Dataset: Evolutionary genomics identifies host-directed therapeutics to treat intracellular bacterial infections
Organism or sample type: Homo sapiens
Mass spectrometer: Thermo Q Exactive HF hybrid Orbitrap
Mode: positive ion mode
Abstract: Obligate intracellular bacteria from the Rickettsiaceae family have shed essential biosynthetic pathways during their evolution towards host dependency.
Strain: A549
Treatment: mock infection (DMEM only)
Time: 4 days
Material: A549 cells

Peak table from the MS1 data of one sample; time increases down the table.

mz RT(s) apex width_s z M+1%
977.7918 684 9.0e5 8 1 59
1040.9576 685 6.7e6 9 - -
866.8173 685 1.1e6 5 1 59
239.2188 685 7.5e5 11 - -
1058.9108 685 4.1e6 13 1 77
962.8173 685 3.4e6 6 - -
1066.9736 685 2.9e6 12 1 80
1052.9583 685 2.7e6 12 1 87
875.8276 685 2.2e6 13 - -
900.8384 686 4.8e6 6 1 66
1046.9103 686 8.9e5 6 1 65
369.3515 687 1.6e6 6 - -
1032.8949 687 9.9e6 17 1 83
893.8358 687 6.1e6 9 1 32
926.8536 687 1.9e6 11 - -
821.7865 687 1.4e6 6 - -
589.5555 688 9.4e6 6 1 40
933.9047 688 8.3e6 8 1 39
865.8335 688 7.3e6 7 - -
819.7802 688 5.8e6 6 - -
894.8840 688 4.8e6 6 1 63
845.7958 688 4.6e6 6 1 66
881.8724 688 2.9e6 6 1 32
862.9206 688 9.5e5 5 1 60
857.7360 688 8.1e5 7 - -
815.7462 688 3.4e6 6 1 50
551.5033 688 2.5e6 6 1 40
988.8346 688 1.8e6 10 - -
880.8689 689 4.7e6 6 - -
948.9264 689 2.9e6 8 1 35
793.7642 689 2.1e6 5 1 66
892.8685 689 1.8e6 4 1 76
878.8542 689 9.6e5 6 - -
892.8305 689 9.0e6 9 - -
820.7833 689 3.5e6 6 - -
959.9208 689 1.9e6 8 - -
927.8575 689 1.3e6 11 - -
840.8198 689 1.2e6 5 - -
535.5088 689 9.6e5 8 1 45
836.7134 689 8.5e5 6 - -
